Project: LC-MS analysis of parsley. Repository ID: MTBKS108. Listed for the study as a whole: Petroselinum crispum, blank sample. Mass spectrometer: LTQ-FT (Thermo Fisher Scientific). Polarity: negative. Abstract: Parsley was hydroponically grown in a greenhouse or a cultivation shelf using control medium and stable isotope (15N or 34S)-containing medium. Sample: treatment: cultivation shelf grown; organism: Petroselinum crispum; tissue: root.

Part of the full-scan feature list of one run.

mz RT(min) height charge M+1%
482.3201 48.15 1.8e4 - -
521.2228 48.15 1.6e4 - -
425.1996 48.15 1.6e4 - -
481.5661 48.15 1.6e4 - -
516.9754 48.19 3.6e4 - -
649.1700 48.19 2.7e4 - -
977.2246 48.19 2.6e4 - -
564.1340 48.19 2.0e4 - -
502.5083 48.19 1.9e4 - -
553.2088 48.19 1.8e4 - -
325.1556 48.19 1.5e4 - -
667.1275 48.19 1.4e4 - -
479.9587 48.19 1.3e4 - -
974.2534 48.19 1.3e4 - -
783.1627 48.23 5.2e4 1 39
685.1174 48.23 2.6e4 - -
1326.2482 48.23 2.2e4 1 68
712.1368 48.27 6.3e4 1 29
627.2298 48.27 3.1e4 - -
606.1432 48.27 2.7e4 - -
1001.1718 48.27 2.4e4 - -
713.1728 48.27 2.0e4 - -
1139.3499 48.31 2.8e4 1 59
931.2159 48.31 2.8e4 - -
614.1527 48.31 2.2e4 - -
913.6895 48.31 1.8e4 - -
552.7357 48.31 1.7e4 - -
527.0836 48.35 5.8e4 1 20
489.1980 48.35 4.2e4 1 38
783.2512 48.35 3.1e4 1 58
857.2261 48.35 2.7e4 2 74
815.2774 48.35 2.6e4 - -
415.1612 48.35 2.5e4 - -
641.2090 48.35 1.4e4 - -
371.1713 48.35 1.4e4 - -
1314.2979 48.39 4.6e4 2 127
417.1769 48.39 3.1e4 - -
1095.3229 48.43 3.7e4 1 52
403.1035 48.43 1.7e4 - -
1381.7781 48.43 1.4e4 - -
1329.8055 48.46 4.8e4 1 51
673.1084 48.46 2.1e4 - -
650.1270 48.46 1.4e4 - -
1344.3097 48.50 3.1e4 2 101
891.2944 48.50 3.0e4 - -
742.1479 48.50 2.5e4 1 42
599.2140 48.50 1.7e4 - -
735.2139 48.50 1.3e4 - -
543.1723 48.53 4.7e4 1 25
1165.3288 48.53 4.3e4 1 75
682.1605 48.53 4.1e4 - -
1019.7347 48.53 3.9e4 - -
1135.3181 48.53 3.3e4 1 62
1018.2313 48.53 3.0e4 - -
813.1736 48.53 2.8e4 1 29
1177.3286 48.53 2.8e4 1 53
1147.3193 48.53 1.9e4 1 65
1095.3588 48.53 1.7e4 1 68
715.1282 48.53 1.5e4 - -
491.2136 48.56 6.9e4 1 19
497.1669 48.56 2.0e4 - -
1141.2723 48.56 1.8e4 - -
1125.3698 48.56 1.8e4 1 61
808.1944 48.56 1.5e4 - -
865.2940 48.56 1.4e4 1 46
738.2550 48.60 3.2e4 - -
563.1409 48.60 3.1e4 - -
773.2302 48.60 1.4e4 - -
813.2252 48.64 4.5e4 1 52
869.3076 48.64 2.6e4 1 40
683.2191 48.64 2.0e4 - -
735.1416 48.64 1.5e4 - -
889.3341 48.68 4.4e4 1 39
398.0916 48.68 3.1e4 - -
767.1798 48.68 1.4e4 - -
368.0810 48.68 1.4e4 - -
354.1015 48.68 1.3e4 - -
935.2627 48.72 6.4e4 1 46
783.2509 48.72 3.8e4 - -
1077.2750 48.72 3.7e4 - -
614.1511 48.72 2.0e4 - -
577.2870 48.72 1.8e4 1 23
1078.2530 48.75 7.2e4 1 55
451.0918 48.75 5.7e4 1 15
743.2560 48.75 2.6e4 1 47
1363.3257 48.75 2.1e4 1 41
585.2194 48.75 1.5e4 - -
826.2233 48.75 1.5e4 - -
796.2137 48.75 1.4e4 - -
682.1695 48.79 6.6e4 1 23
689.1716 48.79 4.3e4 1 42
663.1567 48.79 4.1e4 1 34
563.1046 48.79 4.0e4 1 35
1243.3037 48.79 2.7e4 - -
427.1247 48.79 2.4e4 - -
1359.2422 48.79 2.1e4 1 80
855.2575 48.79 1.9e4 - -
1131.2545 48.79 1.8e4 1 53
519.1149 48.79 1.4e4 - -
679.1338 48.83 4.3e4 - -
679.1720 48.83 2.9e4 - -
779.0756 48.83 1.9e4 - -
679.1179 48.83 1.7e4 - -
1381.7984 48.83 1.4e4 - -
325.0387 48.83 1.4e4 - -
627.1566 48.83 1.2e4 - -
679.1832 48.83 1.2e4 - -
495.1179 48.88 5.3e4 1 18
614.1584 48.88 2.2e4 - -
552.7437 48.88 2.0e4 - -
135.8329 48.88 1.9e4 - -
1359.2202 48.88 1.6e4 - -
1005.2001 48.88 1.2e4 1 56
787.2674 48.88 1.2e4 - -
710.3076 48.91 3.3e4 1 35
679.1279 48.91 2.3e4 - -
1244.3070 48.91 1.9e4 1 55
1359.8155 48.91 1.5e4 - -
1183.4117 48.93 5.0e4 1 56
853.3130 48.93 2.6e4 1 30
505.2657 48.93 2.2e4 - -
1409.2607 48.93 2.1e4 - -
690.9166 48.93 1.6e4 - -
614.1455 48.93 1.6e4 - -
459.2598 48.93 1.5e4 - -
673.1081 48.96 3.8e4 1 38
1371.3514 48.96 2.9e4 1 63
518.0933 48.96 1.3e4 - -
717.2398 49.00 1.5e4 - -
601.2297 49.00 1.4e4 - -
687.2286 49.00 1.4e4 - -
1357.4459 49.00 1.3e4 1 105
981.2682 49.03 2.4e4 1 50
575.1988 49.03 2.2e4 1 30
593.2090 49.03 1.3e4 - -
937.2684 49.03 1.2e4 - -
917.2732 49.07 2.5e4 1 46
667.2032 49.07 2.0e4 1 42
499.2399 49.11 3.8e4 1 28
1251.4039 49.11 2.6e4 1 68
769.1985 49.11 1.8e4 1 39
713.2451 49.14 7.2e4 1 40
685.2138 49.18 4.7e4 1 37
577.2144 49.18 3.7e4 1 37
1077.3673 49.18 1.9e4 1 68
575.2714 49.18 1.7e4 1 36
699.2507 49.18 1.2e4 - -
949.3873 49.21 1.9e4 1 55
522.1662 49.25 4.6e4 - -
661.2714 49.25 3.5e4 1 33
736.1204 49.25 1.7e4 - -
890.2412 49.25 1.5e4 2 63
640.1357 49.25 1.5e4 - -
1415.3049 49.25 1.2e4 1 84
487.1822 49.29 4.4e4 1 22
738.2548 49.29 3.3e4 1 36
614.1803 49.29 1.6e4 - -
181.0715 49.29 1.5e4 - -
1385.2958 49.32 1.5e4 1 56
552.7548 49.32 1.4e4 - -
691.1518 49.36 4.9e4 - -
1060.2187 49.36 3.2e4 2 95
735.1665 49.36 1.9e4 1 49
1471.2920 49.36 1.9e4 1 62
147.0313 49.36 1.7e4 - -
521.2245 49.36 1.7e4 1 32
690.9440 49.36 1.5e4 - -
552.7627 49.36 1.3e4 - -
692.1417 49.40 3.9e4 2 84
675.2674 49.40 1.9e4 1 31
835.0666 49.40 1.9e4 1 36
627.2297 49.40 1.8e4 1 41
757.1232 49.40 1.7e4 1 36
614.1722 49.40 1.6e4 - -
773.0974 49.40 1.5e4 - -
885.3394 49.40 1.3e4 1 32
483.2086 49.40 1.3e4 - -
1125.3342 49.40 1.3e4 - -
869.3236 49.44 6.3e4 1 47
609.3131 49.44 3.1e4 1 27
587.1410 49.44 2.3e4 1 29
181.0713 49.44 1.4e4 - -
759.2146 49.48 3.5e4 1 33
715.1732 49.48 1.9e4 - -
1203.3957 49.52 2.2e4 1 68
993.2894 49.56 1.4e4 1 54
567.2087 49.56 1.3e4 - -
583.1671 49.60 4.0e4 1 37
493.2291 49.64 5.6e4 1 27
777.2246 49.64 1.8e4 1 34
609.1463 49.68 4.8e4 1 35
573.1254 49.68 2.8e4 1 30
887.3179 49.68 2.6e4 1 44
467.2135 49.68 1.9e4 - -
639.2295 49.68 1.9e4 1 36
457.1353 49.68 1.7e4 - -
489.1979 49.68 1.6e4 1 24
1134.3939 49.68 1.4e4 - -
511.1824 49.71 1.3e4 - -
819.1993 49.71 1.3e4 1 45
691.1878 49.75 1.7e4 1 37
873.2823 49.75 1.5e4 1 46
614.1500 49.75 1.3e4 - -
867.3103 49.75 1.3e4 1 51
1133.3902 49.78 2.4e4 - -
665.2087 49.82 3.1e4 1 36
691.1512 49.86 6.7e4 1 32
551.1410 49.86 6.0e4 1 26
577.1930 49.86 3.5e4 1 31
553.1566 49.86 1.5e4 - -
941.3456 49.89 6.8e4 1 53
907.3037 49.89 2.3e4 1 53
895.3403 49.89 1.7e4 1 50
675.3234 49.89 1.2e4 - -
637.2139 49.93 6.0e4 1 33
865.2930 49.93 4.9e4 1 46
670.1622 49.93 1.6e4 1 31
607.1671 49.97 5.0e4 1 28
1191.3595 49.97 1.6e4 1 50
1257.3193 49.97 1.4e4 1 46
597.0559 50.00 1.5e4 - -
614.1798 50.00 1.4e4 - -
759.1083 50.04 5.9e4 1 30
557.1876 50.04 1.4e4 1 30
607.2973 50.07 3.5e4 1 24
614.1603 50.07 1.2e4 - -
651.1202 50.11 3.6e4 1 29
1021.1906 50.11 3.4e4 1 43
699.1778 50.11 2.5e4 1 33
953.3111 50.11 1.9e4 - -
569.2242 50.11 1.6e4 1 24
885.1737 50.11 1.6e4 2 69
646.1412 50.15 5.6e4 1 36
1253.2519 50.15 5.4e4 1 54
776.1518 50.15 4.2e4 2 88
580.0948 50.15 3.6e4 1 32
1167.2501 50.15 3.3e4 1 66
626.1200 50.15 3.3e4 2 64
541.1565 50.15 1.7e4 - -
860.2095 50.15 1.5e4 2 117
553.0757 50.15 1.4e4 - -
481.2294 50.18 3.8e4 1 30
710.3078 50.18 2.6e4 1 46
731.2190 50.18 1.9e4 1 28
814.2565 50.18 1.9e4 1 47
739.1877 50.18 1.8e4 1 25
614.1453 50.18 1.4e4 - -
552.7326 50.18 1.2e4 - -
690.9103 50.18 1.2e4 - -
511.0553 50.22 7.2e4 1 28
765.1518 50.22 6.1e4 1 38
1051.4061 50.22 2.0e4 1 46
1071.3218 50.22 2.0e4 1 69
611.2556 50.22 1.6e4 - -
975.2431 50.22 1.5e4 1 73
519.2451 50.26 2.6e4 1 23
729.2396 50.26 1.6e4 1 45
597.1826 50.30 3.7e4 1 27
459.1509 50.30 1.4e4 - -
543.1720 50.33 4.7e4 1 29
585.1824 50.33 3.9e4 1 28
509.2241 50.33 3.1e4 1 24
771.2139 50.33 3.1e4 1 42
767.1855 50.37 2.4e4 1 30
511.1821 50.37 2.1e4 1 31
761.2296 50.41 5.2e4 1 47
491.2133 50.41 3.5e4 - -
459.1871 50.41 3.3e4 1 25
577.2868 50.41 2.0e4 1 37
582.2490 50.44 5.9e4 1 27
469.2290 50.44 3.2e4 - -
661.2711 50.44 2.5e4 1 28
557.2391 50.44 2.0e4 1 27
489.1978 50.44 1.6e4 1 28
699.1927 50.48 1.9e4 1 38
708.2916 50.48 1.3e4 1 35
673.2137 50.52 2.5e4 1 28
867.3087 50.55 2.0e4 1 54
909.3203 50.55 1.8e4 1 37
1011.3354 50.55 1.5e4 1 57
451.0706 50.63 4.2e4 1 24
435.2235 50.63 1.6e4 - -
605.1876 50.66 1.8e4 1 33
949.2621 50.66 1.5e4 1 46
869.3069 50.70 6.2e4 1 35
1015.2733 50.70 5.2e4 1 49
710.3073 50.70 3.8e4 1 36
921.2827 50.70 2.7e4 1 46
879.2719 50.70 1.5e4 1 41
626.2090 50.74 4.0e4 1 28
1041.3470 50.74 2.5e4 1 53
1147.3181 50.74 1.3e4 - -
799.1735 50.77 6.2e4 1 37
621.1824 50.77 2.3e4 1 43
1045.2846 50.77 1.3e4 - -
595.1671 50.81 3.3e4 1 32
1023.2686 50.81 2.7e4 1 16
533.1431 50.81 2.5e4 1 32
631.1884 50.81 2.5e4 - -
553.2505 50.81 2.1e4 1 39
1047.3360 50.81 1.7e4 1 64
613.2503 50.84 7.1e4 1 33
761.2301 50.84 6.7e4 1 36
575.1987 50.84 1.2e4 - -
552.7390 50.84 1.2e4 - -
1219.3913 50.88 2.7e4 1 58
815.1490 50.88 1.5e4 1 36
577.2143 50.88 1.3e4 - -
732.2144 50.91 7.0e4 1 39
675.2671 50.91 4.3e4 1 41
639.2298 50.91 3.4e4 1 37
705.1952 50.91 3.2e4 1 29
571.1672 50.91 2.5e4 1 37
669.2002 50.95 2.5e4 - -
614.1539 50.95 1.9e4 - -
690.9213 50.95 1.6e4 - -
469.2292 50.95 1.5e4 - -
1381.8049 50.95 1.3e4 - -
1319.3695 50.95 1.3e4 1 64
737.2065 50.95 1.3e4 - -
775.1731 50.99 4.0e4 1 35
639.2084 50.99 3.2e4 1 29
770.2711 50.99 2.6e4 2 92
855.3286 50.99 1.5e4 - -
552.7288 50.99 1.5e4 - -
1105.3858 50.99 1.4e4 2 112
435.1574 50.99 1.4e4 - -
925.2411 50.99 1.2e4 1 39
692.2966 51.02 5.8e4 1 33
710.3078 51.02 4.0e4 1 39
491.2135 51.02 3.5e4 1 22
703.3183 51.02 2.7e4 1 39
977.2728 51.02 1.5e4 1 49
547.1099 51.06 5.4e4 1 26
881.3153 51.06 3.2e4 2 91
593.1514 51.06 1.9e4 - -
777.2519 51.06 1.4e4 1 65
1020.3513 51.10 4.7e4 1 53
954.3034 51.10 2.0e4 1 59
503.1199 51.10 1.5e4 - -
473.1091 51.14 5.5e4 1 23
1217.3396 51.14 1.7e4 - -
981.3051 51.14 1.6e4 - -
1187.3274 51.17 2.8e4 1 46
899.2843 51.21 4.6e4 1 45
443.1560 51.21 3.8e4 1 23
803.2409 51.21 2.9e4 1 40
397.1504 51.21 2.0e4 - -
815.1493 51.21 1.7e4 - -
733.1987 51.21 1.7e4 1 43
504.1364 51.21 1.7e4 - -
614.1367 51.21 1.6e4 - -
441.1403 51.21 1.6e4 - -
915.2781 51.25 4.1e4 1 45
1133.5421 51.25 2.4e4 1 65
679.3018 51.25 2.3e4 1 47
690.9119 51.25 1.6e4 - -
552.7327 51.25 1.4e4 - -
586.1781 51.25 1.3e4 - -
133.8462 51.25 1.3e4 - -
457.1353 51.28 4.7e4 1 21
599.1986 51.28 3.7e4 1 27
520.1311 51.28 3.3e4 1 22
1349.4553 51.28 2.4e4 1 69
1253.3983 51.28 1.5e4 1 39
459.1509 51.28 1.4e4 - -
694.3124 51.28 1.3e4 - -
711.1778 51.32 2.6e4 1 32
539.1772 51.32 1.9e4 - -
614.1629 51.32 1.3e4 - -
855.2000 51.39 3.4e4 1 38
584.2646 51.43 1.6e4 1 26
951.2923 51.43 1.5e4 1 52
845.2153 51.47 3.0e4 1 35
770.2815 51.47 1.9e4 - -
661.2710 51.47 1.8e4 1 31
814.3008 51.47 1.7e4 1 40
518.0763 51.51 6.7e4 1 26
671.2341 51.51 2.6e4 1 35
657.2398 51.51 1.9e4 1 25
575.2712 51.51 1.7e4 1 28
577.1234 51.55 3.8e4 1 28
867.2917 51.55 1.9e4 1 37
549.1617 51.59 2.5e4 1 28
713.2661 51.59 1.5e4 1 31
507.0814 51.59 1.4e4 - -
708.2918 51.62 2.3e4 1 34
743.2188 51.66 4.4e4 1 29
979.3101 51.66 4.1e4 1 47
933.3037 51.66 1.8e4 1 56
697.2132 51.66 1.7e4 1 30
487.2550 51.70 1.5e4 - -
729.2027 51.70 1.3e4 1 22
577.2139 51.74 2.1e4 - -
469.2290 51.74 1.6e4 - -
485.2393 51.74 1.3e4 1 29
691.1509 51.78 5.0e4 1 36
560.1620 51.78 3.7e4 1 26
626.2089 51.78 3.0e4 1 29
497.1665 51.78 2.9e4 1 18
